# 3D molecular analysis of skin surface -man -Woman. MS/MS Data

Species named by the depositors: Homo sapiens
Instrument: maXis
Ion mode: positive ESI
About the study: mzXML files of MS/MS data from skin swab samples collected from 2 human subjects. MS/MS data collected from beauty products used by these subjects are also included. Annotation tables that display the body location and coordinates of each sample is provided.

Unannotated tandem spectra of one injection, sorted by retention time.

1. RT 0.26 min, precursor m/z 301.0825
Mass | Relative intensity
--- | ---
112.8994 | 0.366
124.9421 | 0.328
165.9873 | 1.000
177.0660 | 0.373
182.9359 | 0.321
214.9215 | 0.328
227.9536 | 0.321
230.0975 | 0.328
231.9780 | 0.351
235.0098 | 0.410
239.9712 | 0.328
257.9283 | 0.328
273.0966 | 0.425
299.1360 | 0.373

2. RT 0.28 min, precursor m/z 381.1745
Mass | Relative intensity
--- | ---
133.0995 | 0.210
148.9526 | 0.202
168.0544 | 0.202
200.0335 | 0.210
203.0517 | 1.000
228.0612 | 0.222
233.0612 | 0.218
251.0434 | 0.206
272.0731 | 0.251
276.0832 | 0.206
290.0719 | 0.214
297.8497 | 0.296
306.0575 | 0.210
320.1429 | 0.235

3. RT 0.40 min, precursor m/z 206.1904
Mass | Relative intensity
--- | ---
118.9481 | 0.565
149.9788 | 0.387
151.9737 | 0.774
163.0746 | 0.613
170.0018 | 0.355
170.1134 | 0.758
181.9622 | 0.710
186.9614 | 1.000
186.9941 | 0.596
188.0185 | 0.468
188.1358 | 0.596
189.0922 | 0.210
191.1113 | 0.613
196.0443 | 0.596

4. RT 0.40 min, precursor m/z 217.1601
Mass | Relative intensity
--- | ---
104.8880 | 0.879
110.9728 | 0.759
116.9730 | 0.672
155.1171 | 0.500
163.0009 | 0.793
170.1316 | 0.655
171.0021 | 0.707
173.1344 | 0.638
176.9990 | 0.466
200.1026 | 1.000

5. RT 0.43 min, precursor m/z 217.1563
Mass | Relative intensity
--- | ---
151.8756 | 0.645
163.0645 | 0.790
170.0459 | 0.355
177.0043 | 0.290
181.0428 | 0.451
199.1292 | 0.806
211.0181 | 1.000
215.0897 | 0.419
217.1578 | 0.726

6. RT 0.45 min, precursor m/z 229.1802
Mass | Relative intensity
--- | ---
110.9749 | 0.554
121.1149 | 0.590
128.9520 | 0.578
185.1620 | 0.542
186.9541 | 1.000
186.9948 | 0.578
191.0013 | 0.506
191.1471 | 0.542
192.9504 | 0.614
193.9688 | 0.602
209.0831 | 0.735
212.0106 | 0.566
226.9353 | 0.566
227.0972 | 0.506

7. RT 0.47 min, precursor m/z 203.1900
Mass | Relative intensity
--- | ---
113.9692 | 0.895
128.9521 | 0.947
136.9487 | 0.825
143.9562 | 1.000
145.9588 | 0.597
159.9660 | 0.947
175.9630 | 0.772
180.1231 | 0.895
185.0241 | 0.860
186.9547 | 0.825
187.0976 | 0.965
188.0159 | 0.667
201.0318 | 0.895
201.0741 | 0.684

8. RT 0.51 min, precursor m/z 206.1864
Mass | Relative intensity
--- | ---
141.9603 | 0.780
158.9671 | 0.840
163.9394 | 0.860
164.1080 | 1.000
175.0984 | 0.400
186.9507 | 0.740
188.1006 | 0.740
188.1333 | 0.720
204.1272 | 0.500

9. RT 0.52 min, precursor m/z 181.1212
Mass | Relative intensity
--- | ---
95.9734 | 0.344
97.9738 | 0.215
98.1106 | 0.129
113.9629 | 0.452
114.0436 | 0.194
124.0492 | 0.398
141.9544 | 0.430
142.9625 | 0.419
142.9910 | 0.301
146.0647 | 0.742
159.9675 | 1.000
165.0540 | 0.505
167.9484 | 0.355
179.1073 | 0.419

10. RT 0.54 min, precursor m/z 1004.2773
Mass | Relative intensity
--- | ---
298.0383 | 0.252
413.2605 | 0.180
491.4680 | 0.156
496.7665 | 0.152
602.7488 | 0.172
650.8148 | 0.148
800.7510 | 0.208
833.9124 | 0.148
839.4144 | 0.168
863.8416 | 0.160
943.9992 | 1.000
944.9963 | 0.164
951.7059 | 0.168
976.3859 | 0.176

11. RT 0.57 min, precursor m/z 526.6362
Mass | Relative intensity
--- | ---
202.9576 | 0.359
235.9769 | 0.406
247.0084 | 0.375
274.9962 | 0.812
286.8308 | 0.453
357.0937 | 0.484
365.1814 | 0.141
404.1576 | 1.000
414.2802 | 0.594
431.9270 | 0.859
466.0582 | 0.531
485.2592 | 0.641
511.9227 | 0.234

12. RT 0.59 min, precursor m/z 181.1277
Mass | Relative intensity
--- | ---
97.9689 | 0.351
117.9413 | 0.263
138.0663 | 0.491
139.9628 | 0.491
141.9591 | 1.000
142.0362 | 0.149
142.9768 | 0.395
163.9424 | 0.149
165.0397 | 0.096
179.1046 | 0.377

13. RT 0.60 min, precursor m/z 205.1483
Mass | Relative intensity
--- | ---
117.0612 | 0.076
117.0686 | 0.117
119.0394 | 0.064
132.0789 | 0.115
144.0807 | 0.098
145.9301 | 0.094
146.0573 | 0.105
158.0852 | 0.059
159.0885 | 0.065
179.0122 | 0.059
187.1059 | 0.055
188.0705 | 1.000
188.9721 | 0.060
189.0755 | 0.120

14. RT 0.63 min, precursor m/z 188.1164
Mass | Relative intensity
--- | ---
82.0750 | 0.548
103.9549 | 0.774
115.0530 | 0.661
115.8504 | 0.758
118.0660 | 1.000
118.9700 | 0.806
121.9661 | 0.709
128.9499 | 0.742
143.0743 | 0.967
145.9301 | 0.677
146.0551 | 0.693
148.9573 | 0.597
165.9817 | 0.645
167.9768 | 0.613

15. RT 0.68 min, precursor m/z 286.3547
Mass | Relative intensity
--- | ---
78.0940 | 0.557
169.9606 | 0.500
186.9263 | 0.500
187.1685 | 0.786
192.0507 | 0.629
195.1708 | 0.828
205.1234 | 0.214
245.9433 | 0.543
248.9982 | 1.000
266.0008 | 0.657
267.1963 | 0.457
271.2707 | 0.386
281.9121 | 0.429
284.2891 | 0.529

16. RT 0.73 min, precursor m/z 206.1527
Mass | Relative intensity
--- | ---
117.0700 | 0.148
118.0652 | 0.236
142.0647 | 0.388
143.0719 | 0.152
144.0791 | 0.196
146.0620 | 0.436
147.0016 | 0.224
159.0944 | 0.192
170.0579 | 0.168
186.9290 | 0.188
186.9553 | 0.344
188.0695 | 1.000
189.0765 | 0.396
190.0842 | 0.168

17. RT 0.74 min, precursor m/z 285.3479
Mass | Relative intensity
--- | ---
87.8942 | 0.714
111.0820 | 0.762
111.1219 | 0.888
155.1768 | 0.873
163.1460 | 0.777
190.9466 | 0.984
192.0921 | 0.841
204.9952 | 1.000
215.0084 | 0.777
215.9635 | 0.777
226.1211 | 0.888
247.0461 | 0.714
262.9592 | 0.762
268.1241 | 0.682

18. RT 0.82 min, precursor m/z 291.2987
Mass | Relative intensity
--- | ---
140.1077 | 0.433
147.1173 | 0.370
158.1152 | 0.323
160.1333 | 1.000
161.0610 | 0.331
161.1393 | 0.378
203.9480 | 0.323
234.1039 | 0.331
243.0342 | 0.307
255.1897 | 0.354
259.9059 | 0.276
273.2140 | 0.701
275.2238 | 0.323
289.1267 | 0.354

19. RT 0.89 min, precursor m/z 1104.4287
Mass | Relative intensity
--- | ---
183.0984 | 1.000
712.3111 | 0.309
728.1647 | 0.192
728.9380 | 0.287
802.7388 | 0.287
921.9682 | 0.362
925.8751 | 0.351
943.9009 | 0.213
945.0015 | 0.255
999.4234 | 0.447
1023.5581 | 0.309
1026.4119 | 0.277
1030.4254 | 0.245
1047.8840 | 0.245

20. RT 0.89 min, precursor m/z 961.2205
Mass | Relative intensity
--- | ---
411.7607 | 0.843
504.9414 | 0.608
663.2531 | 0.765
665.1504 | 0.706
680.8884 | 0.882
780.4813 | 0.726
786.4180 | 1.000
813.4685 | 0.549
813.8033 | 0.490
824.8179 | 0.510
834.7391 | 0.726
864.8526 | 0.686
901.1472 | 0.588
902.7427 | 0.745

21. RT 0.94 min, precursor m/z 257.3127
Mass | Relative intensity
--- | ---
127.0432 | 1.000
185.1486 | 0.780
186.1571 | 0.640
195.9108 | 0.660
218.9826 | 0.800
219.0149 | 0.600
219.0385 | 0.580
219.2211 | 0.900
239.1509 | 0.700

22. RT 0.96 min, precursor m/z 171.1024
Mass | Relative intensity
--- | ---
118.0602 | 0.329
128.9454 | 0.812
131.9975 | 0.588
144.0924 | 0.071
149.1443 | 0.612
150.9674 | 0.365
153.0895 | 0.518
154.9637 | 0.541
155.1049 | 0.459
169.0513 | 1.000

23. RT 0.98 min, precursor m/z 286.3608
Mass | Relative intensity
--- | ---
172.9645 | 0.971
210.9403 | 1.000
244.9893 | 0.971
246.0961 | 0.971
271.1887 | 0.914

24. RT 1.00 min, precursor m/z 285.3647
Mass | Relative intensity
--- | ---
97.1209 | 0.745
155.0305 | 0.891
156.0032 | 1.000
188.8763 | 0.927
195.1734 | 0.709
221.0277 | 0.691
221.8982 | 0.782
225.1079 | 0.745
244.9955 | 0.745
265.2742 | 0.782
266.2505 | 0.764
267.0563 | 0.728
268.9977 | 0.673
270.3047 | 0.782

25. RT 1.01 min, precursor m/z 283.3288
Mass | Relative intensity
--- | ---
131.0072 | 0.875
131.0665 | 0.679
157.1160 | 0.875
205.8420 | 0.786
207.1057 | 0.804
215.1949 | 0.768
238.2287 | 0.839
240.9914 | 0.714
248.1730 | 0.714
249.0106 | 1.000
265.2256 | 0.804
265.2645 | 0.750
266.0363 | 0.714
281.2209 | 0.982

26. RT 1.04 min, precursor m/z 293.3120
Mass | Relative intensity
--- | ---
140.1031 | 0.261
142.1239 | 0.326
160.1325 | 1.000
183.0995 | 0.190
193.0860 | 0.283
211.0298 | 0.315
214.0931 | 0.163
223.0141 | 0.234
223.0825 | 0.207
233.0761 | 0.190
240.9636 | 0.217
250.9579 | 0.185
273.2167 | 0.500
274.2285 | 0.239

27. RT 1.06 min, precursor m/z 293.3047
Mass | Relative intensity
--- | ---
102.0907 | 0.494
109.1029 | 0.470
132.0593 | 0.235
160.1299 | 1.000
160.1810 | 0.259
161.0409 | 0.341
161.1374 | 0.565
162.1310 | 0.553
179.9737 | 0.235
253.8535 | 0.423
257.0591 | 0.553
273.1451 | 0.600
273.2142 | 0.459
274.2314 | 0.412

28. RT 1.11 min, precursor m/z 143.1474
Mass | Relative intensity
--- | ---
110.0046 | 0.737
125.0596 | 0.544
125.0952 | 0.404
125.9682 | 1.000
127.1083 | 0.790

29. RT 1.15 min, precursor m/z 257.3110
Mass | Relative intensity
--- | ---
113.9161 | 0.091
133.9639 | 0.600
137.1398 | 0.691
143.0862 | 0.109
155.9560 | 0.819
167.9227 | 0.200
168.9245 | 0.418
189.0022 | 0.655
191.1830 | 0.418
194.9873 | 1.000

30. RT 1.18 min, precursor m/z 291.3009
Mass | Relative intensity
--- | ---
102.0085 | 0.241
116.1033 | 0.277
158.1153 | 0.291
160.1310 | 1.000
161.1723 | 0.503
189.0487 | 0.347
214.9267 | 0.333
221.9696 | 0.390
233.9124 | 0.333
247.7941 | 0.248
273.1945 | 0.270
273.2183 | 0.993
274.2169 | 0.482
289.2116 | 0.298

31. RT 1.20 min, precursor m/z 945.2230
Mass | Relative intensity
--- | ---
153.8784 | 0.120
333.3778 | 0.120
433.8399 | 0.880
562.7116 | 0.840
633.9618 | 0.780
648.7761 | 0.520
648.8268 | 0.959
654.8770 | 0.760
697.2686 | 0.640
709.5906 | 0.560
739.5279 | 0.780
814.8437 | 0.620
835.8444 | 0.760
854.9061 | 1.000

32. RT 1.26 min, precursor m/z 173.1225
Mass | Relative intensity
--- | ---
88.9550 | 0.778
114.0203 | 1.000
114.0876 | 0.888
126.9716 | 0.740
128.9816 | 0.555
155.1075 | 0.759
158.1254 | 0.870

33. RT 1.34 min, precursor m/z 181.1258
Mass | Relative intensity
--- | ---
97.9706 | 0.197
97.9955 | 0.188
101.9503 | 0.090
113.9651 | 0.184
132.9641 | 0.144
139.9596 | 0.148
141.9570 | 1.000
143.9564 | 0.094
143.9898 | 0.144
159.9672 | 0.458

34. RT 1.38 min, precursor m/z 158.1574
Mass | Relative intensity
--- | ---
97.9702 | 0.315
100.9323 | 0.245
106.9909 | 0.378
120.0228 | 0.301
123.0828 | 0.364
124.9752 | 0.434
128.9432 | 0.238
139.0759 | 0.224
141.0823 | 0.245
141.9587 | 1.000
142.9531 | 0.315
144.1474 | 0.238

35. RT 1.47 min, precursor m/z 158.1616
Mass | Relative intensity
--- | ---
97.9740 | 0.385
115.0788 | 0.392
116.9776 | 0.438
128.9546 | 0.346
130.8846 | 0.046
139.0760 | 0.277
139.9620 | 0.277
140.9926 | 0.285
141.9575 | 1.000
154.9862 | 0.369

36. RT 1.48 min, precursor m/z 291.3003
Mass | Relative intensity
--- | ---
101.8781 | 0.238
137.0282 | 0.180
140.1084 | 0.238
142.1266 | 0.413
160.1342 | 1.000
161.1573 | 0.355
188.0654 | 0.256
189.1229 | 0.302
230.8916 | 0.203
237.1525 | 0.186
249.8942 | 0.238
267.9713 | 0.349
273.2094 | 0.308
289.2013 | 0.267

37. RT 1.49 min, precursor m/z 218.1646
Mass | Relative intensity
--- | ---
145.1214 | 0.804
172.9883 | 0.457
174.1837 | 0.935
176.9281 | 0.609
189.0052 | 0.761
194.0414 | 1.000
200.0433 | 0.739

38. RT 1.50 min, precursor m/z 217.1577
Mass | Relative intensity
--- | ---
110.0319 | 1.000
123.9586 | 0.827
139.0549 | 0.948
147.0043 | 0.965
147.9998 | 0.655
159.0024 | 0.655
174.9908 | 0.758
184.0217 | 0.827
186.9728 | 0.862
189.0134 | 0.758
192.9564 | 0.776
192.9978 | 0.724
200.0010 | 0.793
200.9645 | 0.655

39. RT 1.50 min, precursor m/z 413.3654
Mass | Relative intensity
--- | ---
77.0270 | 0.295
279.0335 | 0.114
314.1195 | 0.614
323.9457 | 1.000
350.8615 | 0.909
354.8719 | 0.545
357.9144 | 0.295
358.4341 | 0.432
371.1913 | 0.682

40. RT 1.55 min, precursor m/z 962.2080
Mass | Relative intensity
--- | ---
218.9535 | 0.240
322.1218 | 0.490
386.1239 | 0.323
406.9069 | 0.427
496.9002 | 0.469
588.8452 | 0.260
736.8362 | 0.417
741.1851 | 0.292
821.1495 | 0.312
839.2021 | 0.323
850.7289 | 0.344
855.4420 | 0.250
857.5208 | 0.365
959.9683 | 1.000

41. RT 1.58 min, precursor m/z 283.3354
Mass | Relative intensity
--- | ---
96.1080 | 0.914
101.9825 | 0.345
167.0217 | 0.845
190.9963 | 0.655
199.0258 | 0.517
199.0595 | 0.569
199.1746 | 0.862
221.0282 | 0.776
226.9209 | 0.621
241.0042 | 1.000
242.9758 | 0.724
247.2403 | 0.552
264.2452 | 0.724
267.2617 | 0.741

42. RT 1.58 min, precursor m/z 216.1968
Mass | Relative intensity
--- | ---
129.9779 | 1.000
149.0449 | 0.902
157.0615 | 0.627
168.9222 | 0.784
174.9895 | 0.706
177.9272 | 0.667
184.9297 | 0.726
186.9293 | 0.784
192.9978 | 0.921
196.0058 | 0.941
214.0033 | 0.863

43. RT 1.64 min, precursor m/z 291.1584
Mass | Relative intensity
--- | ---
91.0597 | 0.514
114.0904 | 0.438
123.0431 | 0.543
135.0092 | 0.457
136.9512 | 0.562
139.0423 | 0.781
142.1217 | 0.428
151.0433 | 0.428
160.1324 | 1.000
161.0562 | 0.428
188.0707 | 0.533
240.1492 | 0.438
273.2156 | 0.886
289.2117 | 0.628

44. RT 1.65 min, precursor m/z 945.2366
Mass | Relative intensity
--- | ---
139.0407 | 0.800
208.9915 | 0.645
431.8406 | 0.911
584.4834 | 0.889
611.3871 | 1.000
724.5089 | 0.667
729.7615 | 1.000
761.9228 | 0.622
763.0161 | 0.556
778.9714 | 0.689
780.4993 | 0.911
801.1851 | 0.133
857.9341 | 0.533

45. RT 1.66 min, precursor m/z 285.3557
Mass | Relative intensity
--- | ---
83.9859 | 1.000
131.0005 | 0.909
133.1109 | 0.873
149.1298 | 0.745
170.9868 | 0.691
197.1270 | 0.691
201.1816 | 0.782
210.1551 | 0.672
225.1110 | 0.981
248.2767 | 0.727
264.1512 | 0.727
267.1216 | 0.854
278.2461 | 0.800
283.1682 | 0.691

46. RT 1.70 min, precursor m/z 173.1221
Mass | Relative intensity
--- | ---
116.9754 | 0.827
129.0607 | 0.904
139.0759 | 0.885
140.9972 | 1.000
142.0790 | 0.769
143.9683 | 0.827
150.0156 | 0.808
153.1265 | 1.000
155.0728 | 0.731
158.0128 | 1.000

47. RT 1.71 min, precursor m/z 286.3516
Mass | Relative intensity
--- | ---
112.0256 | 0.871
146.9728 | 0.630
167.1528 | 1.000
177.1609 | 0.704
196.1311 | 0.760
216.2034 | 0.630
223.1451 | 0.834
225.1111 | 0.834
226.9598 | 0.741
228.1003 | 0.815
242.9788 | 0.778
246.8523 | 0.834
248.7849 | 0.611
284.3061 | 0.648

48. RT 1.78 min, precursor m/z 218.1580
Mass | Relative intensity
--- | ---
113.0959 | 0.588
125.9915 | 0.735
131.9610 | 0.794
145.0159 | 0.603
165.0500 | 0.529
174.9880 | 0.677
175.9896 | 1.000
177.0894 | 0.588
188.1143 | 0.441
196.9371 | 0.441
199.1323 | 0.647
199.9446 | 0.603
199.9868 | 0.441

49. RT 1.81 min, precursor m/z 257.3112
Mass | Relative intensity
--- | ---
112.0278 | 1.000
139.0150 | 0.750
139.1534 | 0.985
161.9539 | 0.718
165.1626 | 0.718
167.9770 | 0.828
173.9736 | 0.828
196.9177 | 0.765
216.9882 | 0.968
219.0182 | 0.688
237.0281 | 0.781
239.1297 | 0.640
246.1745 | 0.968
251.1033 | 0.781

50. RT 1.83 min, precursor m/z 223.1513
Mass | Relative intensity
--- | ---
121.0801 | 0.437
126.9671 | 0.733
131.0074 | 0.549
135.9750 | 0.423
141.9344 | 0.535
141.9595 | 0.944
155.0332 | 0.437
177.0100 | 0.733
177.0338 | 0.437
182.9651 | 0.507
190.1474 | 1.000
200.9644 | 0.803
207.2148 | 0.479
210.0139 | 0.662

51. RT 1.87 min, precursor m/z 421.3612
Mass | Relative intensity
--- | ---
123.0453 | 0.404
273.0696 | 0.423
291.0876 | 1.000
297.9251 | 0.414
335.1785 | 0.250
339.2085 | 0.683
344.9788 | 0.356
358.2115 | 0.711
359.2290 | 0.375
370.4477 | 0.539
376.9788 | 0.346
382.2277 | 0.356
385.8109 | 0.365
392.8501 | 0.317

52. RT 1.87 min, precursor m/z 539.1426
Mass | Relative intensity
--- | ---
268.9360 | 0.383
286.1272 | 0.426
300.9273 | 0.348
379.0523 | 0.426
387.0900 | 0.348
391.2231 | 0.313
410.4341 | 0.417
428.8398 | 0.339
450.9345 | 0.322
480.5070 | 0.356
507.4984 | 0.330
510.0031 | 1.000
518.0820 | 0.391
519.0018 | 0.348

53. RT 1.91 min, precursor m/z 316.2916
Mass | Relative intensity
--- | ---
134.0078 | 0.871
154.9813 | 0.889
168.9118 | 1.000
198.8939 | 0.537
212.0083 | 0.796
249.2843 | 0.093
254.0156 | 0.093
273.1389 | 0.481
283.0294 | 0.648
283.0696 | 0.352
302.0227 | 0.871
312.1161 | 0.111

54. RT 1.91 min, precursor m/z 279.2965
Mass | Relative intensity
--- | ---
134.0170 | 0.873
144.0802 | 0.564
193.0614 | 0.727
193.9083 | 0.818
194.0330 | 0.564
202.9750 | 0.473
202.9948 | 0.437
203.2415 | 0.236
210.0889 | 1.000
212.9015 | 0.800
219.0153 | 0.473
221.0281 | 0.619
222.9253 | 0.582
263.8895 | 0.400

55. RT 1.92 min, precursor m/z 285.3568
Mass | Relative intensity
--- | ---
115.0894 | 0.895
161.9615 | 0.772
168.9765 | 0.860
193.0614 | 0.632
193.9928 | 0.842
199.8491 | 0.720
209.1901 | 0.772
213.1803 | 0.667
242.9633 | 0.807
244.9959 | 0.772
258.0685 | 1.000
260.8985 | 0.737
265.2455 | 0.877
281.9926 | 0.772

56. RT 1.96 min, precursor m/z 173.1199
Mass | Relative intensity
--- | ---
91.0313 | 0.679
115.0404 | 1.000
116.9755 | 0.735
125.0732 | 0.755
131.9978 | 0.887
134.0355 | 0.642
156.0731 | 0.830
158.1155 | 0.774

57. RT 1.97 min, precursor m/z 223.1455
Mass | Relative intensity
--- | ---
130.0006 | 0.855
131.0029 | 0.661
138.9752 | 0.500
159.9724 | 0.581
174.9987 | 0.500
179.1182 | 0.887
182.9675 | 0.774
182.9823 | 1.000
192.9979 | 0.629
195.1182 | 0.629
198.9585 | 0.548
200.9730 | 0.564
203.9911 | 0.419
221.1199 | 0.468

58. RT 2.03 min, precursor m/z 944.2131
Mass | Relative intensity
--- | ---
252.1732 | 0.568
382.0100 | 0.818
395.2239 | 0.704
403.1707 | 0.750
502.1608 | 0.750
659.8614 | 0.273
663.0084 | 0.636
678.9805 | 0.591
745.3889 | 1.000
763.0493 | 0.523
848.8668 | 0.659
871.6787 | 0.727

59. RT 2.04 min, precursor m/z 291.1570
Mass | Relative intensity
--- | ---
102.0930 | 0.255
113.9633 | 0.281
123.0421 | 0.515
139.0384 | 0.444
140.0428 | 0.475
141.0752 | 0.265
142.1217 | 0.388
146.1273 | 0.296
160.1322 | 1.000
165.0550 | 0.434
176.0134 | 0.265
236.9930 | 0.291
289.1305 | 0.250
289.2219 | 0.245

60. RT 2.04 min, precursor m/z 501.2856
Mass | Relative intensity
--- | ---
182.0753 | 0.822
183.0808 | 0.774
215.0318 | 0.468
310.1190 | 0.677
344.8865 | 0.742
365.0031 | 0.419
370.8997 | 0.339
373.1294 | 1.000
404.8943 | 0.661
407.2158 | 0.468
413.2122 | 0.548
422.8821 | 0.709
441.3527 | 0.629
472.7793 | 0.597
